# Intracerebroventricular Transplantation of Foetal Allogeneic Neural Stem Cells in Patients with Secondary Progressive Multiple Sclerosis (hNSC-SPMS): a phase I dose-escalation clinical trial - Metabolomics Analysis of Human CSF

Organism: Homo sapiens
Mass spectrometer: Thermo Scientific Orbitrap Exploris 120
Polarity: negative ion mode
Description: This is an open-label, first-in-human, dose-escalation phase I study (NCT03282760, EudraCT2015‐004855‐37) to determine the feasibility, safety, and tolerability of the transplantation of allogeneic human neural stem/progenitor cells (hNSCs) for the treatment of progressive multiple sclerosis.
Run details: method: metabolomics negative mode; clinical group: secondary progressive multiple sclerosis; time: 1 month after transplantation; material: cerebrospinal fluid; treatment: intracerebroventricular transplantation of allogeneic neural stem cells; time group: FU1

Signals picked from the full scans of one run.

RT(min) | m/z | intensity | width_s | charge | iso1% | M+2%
0.83 | 482.8711 | 3.8e5 | 2 | - | - | -
0.83 | 286.9164 | 3.4e5 | 3 | - | - | -
0.83 | 296.9193 | 2.5e5 | 2 | - | - | -
0.83 | 244.9058 | 2.2e5 | 3 | - | - | -
0.83 | 546.8248 | 2.0e5 | 2 | - | - | -
0.83 | 392.8807 | 1.9e5 | 2 | - | - | -
0.83 | 506.8321 | 1.8e5 | 2 | - | - | -
0.83 | 328.9012 | 1.7e5 | 3 | - | - | -
0.83 | 440.8604 | 1.5e5 | 2 | - | - | -
0.83 | 498.8449 | 1.3e5 | 2 | - | - | -
0.83 | 604.8092 | 1.3e5 | 2 | - | - | -
0.83 | 718.7610 | 1.3e5 | 2 | - | - | -
0.83 | 288.9320 | 1.2e5 | 2 | - | - | -
0.83 | 206.9289 | 1.2e5 | 4 | - | - | -
0.83 | 312.9142 | 1.1e5 | 2 | - | - | -
0.83 | 92.9281 | 1.1e5 | 17 | - | - | -
0.83 | 350.8700 | 1.0e5 | 2 | - | - | -
0.83 | 410.9041 | 9.8e4 | 2 | - | - | -
0.83 | 114.9803 | 9.5e4 | 4 | - | - | -
0.83 | 456.8345 | 8.7e4 | 2 | - | - | -
0.83 | 840.6986 | 8.7e4 | 1 | - | - | -
0.83 | 710.7738 | 8.6e4 | 1 | - | - | -
0.83 | 734.7349 | 8.4e4 | 1 | - | - | -
0.83 | 468.8553 | 8.2e4 | 2 | - | - | -
0.83 | 182.9232 | 7.4e4 | 4 | - | - | -
0.83 | 800.7639 | 7.1e4 | 2 | - | - | -
0.83 | 450.8966 | 7.0e4 | 3 | - | - | -
0.83 | 248.9136 | 6.9e4 | 3 | - | - | -
0.83 | 228.9318 | 9.0e5 | 3 | - | - | -
0.83 | 188.9393 | 4.0e5 | 2 | - | - | -
0.83 | 268.9244 | 3.7e5 | 2 | - | - | -
0.83 | 256.9268 | 3.2e5 | 3 | - | - | -
0.83 | 262.9293 | 2.5e5 | 4 | - | - | -
0.83 | 122.9676 | 2.3e5 | 3 | - | - | -
0.83 | 294.9036 | 2.2e5 | 3 | - | - | -
0.83 | 432.8731 | 1.8e5 | 2 | - | - | -
0.83 | 74.9619 | 1.6e5 | 9 | - | - | -
0.83 | 140.9782 | 1.5e5 | 4 | - | - | -
0.83 | 354.9037 | 1.4e5 | 2 | - | - | -
0.83 | 206.9499 | 1.3e5 | 3 | - | - | -
0.83 | 416.8419 | 1.2e5 | 2 | - | - | -
0.83 | 368.8935 | 1.1e5 | 3 | - | - | -
0.83 | 258.9424 | 1.0e5 | 2 | - | - | -
0.83 | 264.9263 | 7.5e4 | 3 | - | - | -
0.83 | 168.9731 | 7.5e4 | 4 | - | - | -
0.83 | 290.9242 | 7.5e4 | 3 | - | - | -
0.83 | 198.9627 | 7.0e4 | 4 | - | - | -
0.83 | 178.9340 | 1.7e5 | 3 | - | - | -
0.83 | 224.9338 | 1.2e5 | 4 | - | - | -
0.83 | 246.8979 | 8.1e4 | 4 | - | - | -
0.83 | 184.9680 | 8.0e4 | 4 | - | - | -
0.83 | 166.9574 | 7.0e4 | 4 | - | - | -
0.84 | 222.9368 | 3.3e5 | 4 | - | - | -
0.84 | 304.9399 | 1.5e5 | 4 | - | - | -
0.84 | 156.9650 | 7.7e4 | 5 | - | - | -
0.84 | 180.9262 | 2.1e5 | 4 | - | - | -
0.84 | 208.9211 | 6.7e4 | 4 | - | - | -
0.84 | 180.9521 | 6.7e4 | 4 | - | - | -
0.85 | 120.0316 | 2.1e5 | 17 | - | - | -
0.86 | 191.0197 | 1.9e5 | 12 | - | - | -
0.87 | 290.9450 | 7.5e4 | 6 | - | - | -
0.88 | 91.0221 | 1.6e5 | 2 | - | - | -
0.88 | 96.9697 | 1.4e5 | 43 | - | - | -
0.88 | 112.9857 | 2.6e5 | 3 | - | - | -
0.88 | 180.0666 | 1.1e6 | 1 | 1 | 10 | -
0.88 | 151.0262 | 1.8e5 | 1 | - | - | -
0.88 | 262.0697 | 1.1e5 | 1 | - | - | -
0.88 | 202.0486 | 7.0e4 | 1 | - | - | -
0.89 | 243.0623 | 3.9e5 | 1 | - | - | -
0.89 | 131.0714 | 1.2e5 | 1 | - | - | -
0.89 | 279.0389 | 1.2e5 | 1 | - | - | -
0.89 | 126.9647 | 5.1e5 | 8 | - | - | -
0.89 | 212.0904 | 2.7e5 | 1 | - | - | -
0.89 | 115.0401 | 1.6e5 | 11 | - | - | -
0.89 | 170.0799 | 1.3e5 | 2 | - | - | -
0.89 | 198.0748 | 9.6e4 | 2 | - | - | -
0.89 | 188.0460 | 7.4e4 | 2 | - | - | -
0.90 | 134.8947 | 7.8e5 | 18 | - | - | -
0.90 | 135.8948 | 9.7e4 | 16 | - | - | -
0.92 | 195.9059 | 1.1e5 | 10 | 1 | 15 | -
0.92 | 136.8917 | 2.8e5 | 15 | - | - | -
0.93 | 194.9059 | 6.7e5 | 10 | - | - | -
0.96 | 91.0221 | 1.2e5 | 2 | - | - | -
0.98 | 98.0248 | 1.5e5 | 16 | - | - | -
0.98 | 120.0316 | 1.7e5 | 5 | - | - | -
0.99 | 193.9631 | 6.8e4 | 18 | - | - | -
1.03 | 126.9647 | 4.9e5 | 4 | - | - | -
1.04 | 177.9682 | 1.4e5 | 8 | - | - | -
1.05 | 126.9647 | 4.6e5 | 2 | - | - | -
1.06 | 129.0558 | 3.6e5 | 10 | 1 | 7 | -
1.06 | 91.0221 | 1.0e5 | 3 | - | - | -
1.07 | 120.0316 | 1.8e5 | 2 | 1 | 6 | 7
1.07 | 94.9251 | 7.7e4 | 30 | - | - | -
1.10 | 92.9281 | 1.0e5 | 36 | - | - | -
1.11 | 98.0248 | 1.6e5 | 8 | - | - | -
1.12 | 126.9647 | 4.7e5 | 8 | - | - | -
1.15 | 91.0221 | 9.1e4 | 3 | - | - | -
1.16 | 120.0316 | 1.8e5 | 3 | - | - | -
1.19 | 164.0718 | 7.1e5 | 14 | - | - | -
1.19 | 98.0248 | 1.6e5 | 4 | - | - | -
1.19 | 83.0251 | 4.4e5 | 54 | - | - | -
1.19 | 124.0404 | 7.1e4 | 24 | - | - | -
1.19 | 109.0408 | 7.0e4 | 55 | - | - | -
1.20 | 312.8229 | 6.6e4 | 59 | - | - | -
1.21 | 126.9647 | 5.0e5 | 2 | - | - | -
1.22 | 91.0221 | 9.0e4 | 2 | - | - | -
1.22 | 116.9725 | 1.3e5 | 15 | - | - | -
1.23 | 120.0316 | 1.9e5 | 5 | - | - | -
1.23 | 126.9647 | 4.8e5 | 1 | - | - | -
1.24 | 144.9993 | 1.3e5 | 28 | - | - | -
1.24 | 203.0295 | 1.3e5 | 37 | - | - | -
1.24 | 287.0110 | 1.0e5 | 24 | 1 | 27 | -
1.24 | 126.9647 | 5.0e5 | 1 | - | - | -
1.24 | 176.9811 | 9.3e4 | 21 | - | - | -
1.25 | 283.0286 | 3.2e5 | 27 | 1 | 13 | -
1.25 | 91.0221 | 8.8e4 | 1 | - | - | -
1.26 | 343.0371 | 1.0e5 | 17 | 1 | 26 | 33
1.26 | 120.0316 | 1.8e5 | 5 | - | - | -
1.26 | 160.0158 | 6.6e4 | 26 | - | - | -
1.26 | 161.0126 | 6.6e4 | 28 | - | - | -
1.27 | 203.0231 | 8.9e5 | 38 | 1 | 8 | -
1.27 | 112.9857 | 1.8e5 | 13 | - | - | -
1.28 | 91.0221 | 1.0e5 | 2 | - | - | -
1.28 | 173.9950 | 7.7e4 | 38 | - | - | -
1.28 | 98.0248 | 1.8e5 | 8 | - | - | -
1.28 | 96.9601 | 1.9e5 | 52 | - | - | -
1.29 | 159.0150 | 4.6e5 | 31 | - | - | -
1.29 | 301.0267 | 1.3e5 | 19 | 1 | 26 | 33
1.29 | 115.0514 | 1.0e5 | 58 | - | - | -
1.29 | 184.0102 | 6.5e4 | 23 | - | - | -
1.30 | 222.9766 | 1.1e5 | 34 | - | - | -
1.30 | 91.0221 | 9.2e4 | 1 | - | - | -
1.30 | 124.0404 | 7.1e4 | 7 | - | - | -
1.30 | 172.9942 | 5.3e5 | 19 | - | - | -
1.30 | 126.9647 | 5.0e5 | 4 | - | - | -
1.30 | 188.0107 | 3.5e5 | 38 | 1 | 16 | -
1.30 | 236.9923 | 2.3e5 | 30 | - | - | -
1.32 | 189.0074 | 3.8e5 | 38 | 1 | 7 | -
1.32 | 91.0221 | 9.8e4 | 4 | - | - | -
1.32 | 165.0751 | 8.3e4 | 13 | - | - | -
1.32 | 329.0216 | 8.8e4 | 17 | - | - | -
1.34 | 101.0608 | 8.8e4 | 73 | - | - | -
1.35 | 120.0316 | 1.9e5 | 6 | - | - | -
1.36 | 126.9647 | 4.8e5 | 3 | - | - | -
1.36 | 86.0248 | 9.6e4 | 57 | - | - | -
1.39 | 68.0142 | 1.5e5 | 54 | - | - | -
1.39 | 97.0408 | 7.5e4 | 5 | - | - | -
1.40 | 202.0289 | 2.8e5 | 25 | - | - | -
1.40 | 98.0248 | 1.8e5 | 9 | - | - | -
1.40 | 113.0357 | 7.0e4 | 55 | - | - | -
1.40 | 87.0088 | 1.1e5 | 25 | - | - | -
1.41 | 112.9857 | 1.7e5 | 4 | - | - | -
1.42 | 91.0220 | 8.7e4 | 1 | - | - | -
1.44 | 91.0221 | 8.9e4 | 3 | - | - | -
1.46 | 126.9647 | 4.9e5 | 2 | - | - | -
1.47 | 120.0316 | 1.9e5 | 4 | - | - | -
1.48 | 126.9647 | 4.9e5 | 4 | - | - | -
1.49 | 91.0221 | 8.3e4 | 1 | - | - | -
1.50 | 174.9924 | 2.4e5 | 51 | - | - | -
1.51 | 91.0221 | 9.3e4 | 2 | - | - | -
1.54 | 126.9647 | 4.5e5 | 1 | - | - | -
1.55 | 126.9647 | 4.6e5 | 1 | - | - | -
1.56 | 91.0221 | 8.1e4 | 1 | - | - | -
1.56 | 98.0248 | 1.9e5 | 3 | - | - | -
1.57 | 120.0316 | 2.0e5 | 2 | - | - | -
1.57 | 93.0207 | 1.1e5 | 12 | - | - | -
1.57 | 126.9647 | 4.9e5 | 1 | - | - | -
1.59 | 116.9725 | 1.0e5 | 15 | - | - | -
1.60 | 91.0221 | 8.4e4 | 3 | - | - | -
1.60 | 120.0316 | 1.9e5 | 3 | - | - | -
1.61 | 112.9857 | 1.7e5 | 10 | - | - | -
1.62 | 188.9718 | 2.1e5 | 15 | - | - | -
1.62 | 91.0221 | 7.9e4 | 2 | - | - | -
1.63 | 124.0404 | 7.2e4 | 5 | - | - | -
1.63 | 93.0207 | 1.0e5 | 4 | - | - | -
1.65 | 120.0316 | 1.8e5 | 4 | - | - | -
1.66 | 160.9769 | 9.2e4 | 27 | - | - | -
1.67 | 91.0220 | 8.2e4 | 2 | - | - | -
1.67 | 126.9647 | 5.0e5 | 4 | - | - | -
1.68 | 98.0248 | 1.7e5 | 8 | - | - | -
1.73 | 159.0150 | 1.9e5 | 1 | - | - | -
1.73 | 158.9786 | 7.0e4 | 14 | - | - | -
1.74 | 254.9973 | 1.1e5 | 10 | 1 | 21 | 29
1.74 | 317.9768 | 7.1e4 | 12 | - | - | -
1.74 | 269.0130 | 2.5e5 | 38 | 1 | 12 | -
1.74 | 284.9906 | 1.5e5 | 8 | - | - | -
1.74 | 199.0071 | 7.1e4 | 1 | - | - | -
1.74 | 172.9942 | 5.3e5 | 16 | 1 | 6 | 3
1.74 | 134.0473 | 1.7e5 | 2 | - | - | -
1.75 | 74.0248 | 1.9e5 | 14 | - | - | -
1.75 | 299.0063 | 1.4e5 | 10 | - | - | -
1.75 | 126.9051 | 1.4e5 | 18 | - | - | -
1.75 | 241.0832 | 1.1e5 | 1 | - | - | -
1.75 | 247.1187 | 1.1e5 | 1 | - | - | -
1.76 | 344.9990 | 1.0e5 | 17 | - | - | -
1.76 | 330.9835 | 6.7e4 | 7 | - | - | -
1.76 | 91.0221 | 1.1e5 | 5 | - | - | -
1.76 | 359.0147 | 1.0e5 | 29 | 1 | 18 | -
1.76 | 222.9556 | 9.4e4 | 18 | - | - | -
1.76 | 316.9789 | 6.8e4 | 11 | - | - | -
1.76 | 220.9960 | 6.7e4 | 12 | - | - | -
1.77 | 220.9602 | 2.1e5 | 47 | - | - | -
1.77 | 151.0432 | 1.7e5 | 2 | - | - | -
1.77 | 271.0701 | 1.1e5 | 1 | - | - | -
1.77 | 201.1132 | 1.1e5 | 1 | - | - | -
1.77 | 176.9703 | 8.4e4 | 43 | - | - | -
1.77 | 188.9718 | 3.9e5 | 11 | 1 | 5 | -
1.77 | 177.9682 | 3.6e5 | 31 | - | - | -
1.78 | 85.0295 | 2.2e5 | 1 | - | - | -
1.78 | 126.9051 | 1.9e5 | 3 | - | - | -
1.78 | 174.9546 | 1.8e5 | 46 | - | - | -
1.78 | 106.0411 | 1.0e5 | 4 | - | - | -
1.78 | 238.9688 | 9.4e4 | 16 | - | - | -
1.78 | 203.9907 | 8.5e4 | 9 | - | - | -
1.78 | 176.9501 | 8.4e4 | 12 | - | - | -
1.78 | 199.0976 | 7.2e4 | 7 | - | - | -
1.78 | 185.0278 | 4.6e5 | 1 | - | - | -
1.78 | 261.1344 | 3.2e5 | 1 | - | - | -
1.78 | 165.8374 | 9.6e4 | 4 | - | - | -
1.78 | 163.8403 | 8.5e4 | 4 | - | - | -
1.78 | 157.0871 | 4.4e5 | 2 | 1 | 7 | -
1.78 | 221.9580 | 3.0e5 | 26 | - | - | -
1.78 | 179.0575 | 2.0e5 | 1 | - | - | -
1.78 | 171.0483 | 1.2e5 | 2 | - | - | -
1.78 | 360.2392 | 1.1e5 | 1 | - | - | -
1.78 | 151.0401 | 8.6e4 | 1 | - | - | -
1.79 | 207.0122 | 1.9e5 | 1 | - | - | -
1.79 | 167.0202 | 1.1e6 | 1 | - | - | -
1.79 | 183.0048 | 6.8e5 | 1 | - | - | -
1.79 | 178.0669 | 3.1e5 | 1 | - | - | -
1.79 | 227.0413 | 1.8e5 | 1 | - | - | -
1.79 | 213.0257 | 1.7e5 | 1 | - | - | -
1.79 | 149.0096 | 1.5e5 | 1 | - | - | -
1.79 | 168.0197 | 1.1e5 | 1 | - | - | -
1.79 | 100.9337 | 9.7e4 | 16 | - | - | -
1.80 | 168.9894 | 8.0e5 | 1 | - | - | -
1.80 | 212.9792 | 4.0e5 | 1 | - | - | -
1.80 | 159.1027 | 3.7e5 | 1 | - | - | -
1.80 | 185.0747 | 3.5e5 | 1 | - | - | -
1.80 | 215.1289 | 2.9e5 | 1 | - | - | -
1.80 | 169.0870 | 1.5e5 | 2 | - | - | -
1.80 | 165.0557 | 1.4e5 | 1 | - | - | -
1.80 | 287.1500 | 1.2e5 | 1 | - | - | -
1.80 | 124.0404 | 7.8e4 | 24 | - | - | -
1.80 | 183.1027 | 3.7e5 | 1 | 1 | 12 | -
1.80 | 275.1500 | 1.0e5 | 1 | - | - | -
1.80 | 255.1239 | 8.6e4 | 3 | - | - | -
1.81 | 214.1449 | 7.0e5 | 1 | - | - | -
1.81 | 192.0826 | 2.6e5 | 1 | - | - | -
1.81 | 417.2131 | 1.9e5 | 1 | - | - | -
1.81 | 197.0203 | 1.3e5 | 1 | - | - | -
1.81 | 269.1395 | 1.2e5 | 3 | - | - | -
1.81 | 239.1288 | 1.1e5 | 2 | - | - | -
1.81 | 257.1394 | 1.1e5 | 5 | - | - | -
1.81 | 263.0597 | 9.2e4 | 5 | - | - | -
1.81 | 213.1132 | 9.1e4 | 3 | - | - | -
1.81 | 211.0975 | 7.2e4 | 8 | - | - | -
1.82 | 148.0404 | 6.4e5 | 1 | - | - | -
1.82 | 236.0962 | 5.2e5 | 1 | - | - | -
1.82 | 301.1657 | 5.0e5 | 1 | - | - | -
1.82 | 245.1394 | 2.6e5 | 1 | - | - | -
1.82 | 278.9949 | 2.4e5 | 1 | - | - | -
1.82 | 193.0903 | 1.2e5 | 1 | - | - | -
1.82 | 247.0721 | 9.8e4 | 1 | - | - | -
1.82 | 225.0076 | 9.6e5 | 1 | - | - | -
1.82 | 253.1445 | 8.4e5 | 1 | - | - | -
1.82 | 229.1445 | 6.5e5 | 1 | 1 | 12 | -
1.82 | 173.1183 | 3.8e5 | 2 | - | - | -
1.82 | 115.0765 | 3.6e5 | 2 | - | - | -
1.82 | 149.0608 | 2.6e5 | 1 | - | - | -
1.82 | 359.1710 | 1.6e5 | 1 | - | - | -
1.82 | 226.0072 | 1.4e5 | 1 | - | - | -
1.82 | 243.1238 | 8.9e4 | 5 | - | - | -
1.83 | 431.2287 | 7.3e5 | 1 | - | - | -
1.83 | 497.1675 | 4.4e5 | 1 | 1 | 30 | -
1.83 | 249.0779 | 3.6e5 | 1 | 2 | 34 | -
1.83 | 225.0620 | 1.6e5 | 2 | - | - | -
1.83 | 96.9601 | 1.4e5 | 15 | - | - | -
1.83 | 519.1492 | 1.3e5 | 1 | - | - | -
1.83 | 289.1657 | 1.2e5 | 2 | - | - | -
1.83 | 345.1554 | 6.8e4 | 2 | - | - | -
1.83 | 255.0878 | 5.9e5 | 1 | 2 | 24 | -
1.83 | 162.0456 | 3.4e5 | 1 | - | - | -
1.83 | 180.0561 | 2.8e5 | 1 | - | - | -
1.83 | 225.1132 | 2.2e5 | 1 | - | - | -
1.83 | 241.1445 | 2.0e5 | 2 | - | - | -
1.83 | 163.0252 | 1.8e5 | 1 | - | - | -
1.83 | 207.0513 | 1.1e5 | 2 | - | - | -
1.83 | 207.1027 | 1.0e5 | 2 | - | - | -
1.83 | 215.0331 | 1.0e5 | 2 | - | - | -
1.83 | 235.1008 | 9.0e4 | 3 | - | - | -
1.83 | 185.0819 | 1.5e5 | 3 | - | - | -
1.83 | 303.1449 | 1.2e5 | 2 | - | - | -
1.83 | 219.0877 | 9.6e4 | 2 | - | - | -
1.83 | 307.0526 | 7.3e4 | 6 | - | - | -
1.83 | 331.1399 | 6.8e4 | 3 | - | - | -
1.83 | 279.1273 | 6.6e4 | 1 | - | - | -
1.84 | 315.1813 | 1.3e6 | 1 | 1 | 18 | -
1.84 | 213.0256 | 1.1e6 | 1 | - | - | -
1.84 | 230.1398 | 5.8e5 | 1 | - | - | -
1.84 | 167.0202 | 5.7e5 | 1 | - | - | -
1.84 | 262.1660 | 2.8e5 | 1 | - | - | -
1.84 | 216.1241 | 2.6e5 | 1 | - | - | -
1.84 | 170.1186 | 2.4e5 | 1 | - | - | -
1.84 | 157.0691 | 1.3e5 | 3 | - | - | -
1.84 | 209.0820 | 1.2e5 | 2 | - | - | -
1.84 | 237.0441 | 1.1e5 | 1 | - | - | -
1.84 | 363.0604 | 1.0e5 | 4 | - | - | -
1.84 | 197.1183 | 8.5e4 | 5 | - | - | -
1.84 | 373.1867 | 7.0e4 | 6 | - | - | -
1.84 | 262.0956 | 6.4e4 | 1 | - | - | -
1.84 | 355.0185 | 8.0e4 | 5 | - | - | -
1.84 | 525.2193 | 6.9e4 | 1 | - | - | -
1.85 | 243.1601 | 1.3e6 | 1 | 1 | 15 | -
1.85 | 87.0088 | 1.7e5 | 15 | - | - | -
1.85 | 93.0013 | 1.0e5 | 4 | - | - | -
1.85 | 289.1294 | 6.6e4 | 4 | - | - | -
1.85 | 175.0796 | 2.4e5 | 3 | - | - | -
1.85 | 249.1530 | 1.7e5 | 1 | - | - | -
1.85 | 91.0221 | 1.4e5 | 5 | - | - | -
1.85 | 211.0613 | 1.3e5 | 2 | - | - | -
1.85 | 163.0765 | 6.7e4 | 3 | - | - | -
1.85 | 231.0876 | 6.5e4 | 2 | - | - | -
1.86 | 286.0826 | 6.9e5 | 6 | 1 | 22 | -
1.86 | 302.0733 | 3.0e5 | 6 | - | - | -
1.86 | 300.0435 | 2.7e5 | 4 | - | - | -
1.86 | 201.1132 | 1.8e5 | 2 | - | - | -
1.86 | 281.0882 | 1.4e5 | 5 | - | - | -
1.86 | 321.0683 | 9.1e4 | 5 | - | - | -
1.86 | 211.1339 | 8.0e4 | 4 | - | - | -
1.86 | 287.1137 | 6.5e4 | 5 | - | - | -
1.86 | 185.1183 | 9.5e5 | 2 | 1 | 13 | -
1.86 | 194.9058 | 2.2e5 | 6 | - | - | -
1.86 | 242.0779 | 1.7e5 | 5 | - | - | -
1.86 | 377.0217 | 1.7e5 | 5 | 1 | 24 | -
1.86 | 297.1343 | 1.4e5 | 2 | - | - | -
1.86 | 444.1417 | 1.3e5 | 5 | - | - | -
1.86 | 241.1080 | 1.3e5 | 2 | - | - | -
1.86 | 357.1554 | 1.2e5 | 1 | - | - | -
1.86 | 303.1814 | 1.1e5 | 2 | - | - | -
1.86 | 267.1602 | 9.5e4 | 3 | - | - | -
1.86 | 82.9542 | 9.5e4 | 6 | - | - | -
1.86 | 355.0286 | 9.3e4 | 4 | - | - | -
1.86 | 223.1008 | 8.5e4 | 2 | - | - | -
1.86 | 177.0952 | 6.6e4 | 3 | - | - | -
1.87 | 339.0028 | 4.9e5 | 5 | - | - | -
1.87 | 507.1216 | 2.4e5 | 6 | 1 | 34 | -
1.87 | 353.0316 | 1.9e5 | 4 | - | - | -
1.87 | 162.0197 | 1.6e5 | 1 | - | - | -
1.87 | 153.0557 | 1.4e5 | 1 | - | - | -
1.87 | 367.0318 | 1.0e5 | 3 | - | - | -
1.87 | 343.1398 | 1.0e5 | 3 | - | - | -
1.87 | 356.0163 | 8.3e4 | 5 | - | - | -
1.87 | 381.0476 | 8.2e4 | 4 | - | - | -
1.87 | 201.9061 | 7.0e4 | 10 | - | - | -
1.87 | 291.1449 | 6.6e4 | 2 | - | - | -
1.87 | 221.0671 | 8.2e5 | 6 | 1 | 9 | -
1.87 | 276.0538 | 3.8e5 | 6 | - | - | -
1.87 | 149.0096 | 2.9e5 | 1 | - | - | -
1.87 | 345.0498 | 2.2e5 | 9 | 1 | 16 | -
1.87 | 278.0549 | 1.3e5 | 5 | - | - | -
1.87 | 278.0507 | 1.2e5 | 6 | - | - | -
1.87 | 279.0482 | 1.1e5 | 6 | - | - | -
1.87 | 581.1403 | 6.4e4 | 6 | - | - | -
1.87 | 207.1058 | 1.0e6 | 3 | - | - | -
1.87 | 276.0578 | 2.7e5 | 6 | - | - | -
1.87 | 267.0725 | 2.5e5 | 6 | - | - | -
1.87 | 321.0807 | 1.9e5 | 6 | - | - | -
1.87 | 102.9569 | 1.5e5 | 18 | - | - | -
1.87 | 339.1635 | 9.4e4 | 1 | - | - | -
1.87 | 271.1552 | 8.0e4 | 3 | - | - | -
1.87 | 257.1758 | 6.9e4 | 6 | - | - | -
1.88 | 300.0983 | 7.1e5 | 6 | - | - | -
1.88 | 283.1551 | 1.1e5 | 2 | - | - | -
1.88 | 445.1381 | 1.0e5 | 4 | - | - | -
1.88 | 327.1637 | 1.0e5 | 3 | - | - | -
1.88 | 222.0666 | 8.8e4 | 6 | - | - | -
1.88 | 329.1094 | 8.1e4 | 5 | - | - | -
1.88 | 317.1607 | 7.5e4 | 8 | - | - | -
1.88 | 227.0045 | 6.9e4 | 1 | - | - | -
1.88 | 249.1165 | 6.8e4 | 2 | - | - | -
1.88 | 104.9539 | 6.5e4 | 8 | - | - | -
1.88 | 307.1039 | 1.2e6 | 1 | - | - | -
1.88 | 321.1196 | 1.0e6 | 1 | - | - | -
1.88 | 225.0076 | 5.9e5 | 2 | - | - | -
1.88 | 443.1415 | 5.6e5 | 6 | - | - | -
1.88 | 121.0295 | 4.6e5 | 1 | - | - | -
1.88 | 297.0751 | 3.6e5 | 1 | - | - | -
1.88 | 201.1496 | 2.5e5 | 4 | - | - | -
1.88 | 262.0978 | 2.0e5 | 1 | - | - | -
1.88 | 237.1167 | 1.2e5 | 1 | - | - | -
1.88 | 340.0021 | 1.0e5 | 5 | - | - | -
1.88 | 309.1010 | 8.8e4 | 1 | - | - | -
1.88 | 308.1031 | 7.2e4 | 1 | - | - | -
1.88 | 99.0084 | 6.8e4 | 18 | - | - | -
1.89 | 129.0921 | 7.0e5 | 1 | - | - | -
1.89 | 241.0812 | 3.1e5 | 6 | - | - | -
1.89 | 310.1636 | 2.2e5 | 2 | - | - | -
1.89 | 482.2611 | 1.9e5 | 1 | - | - | -
1.89 | 324.1792 | 1.5e5 | 1 | - | - | -
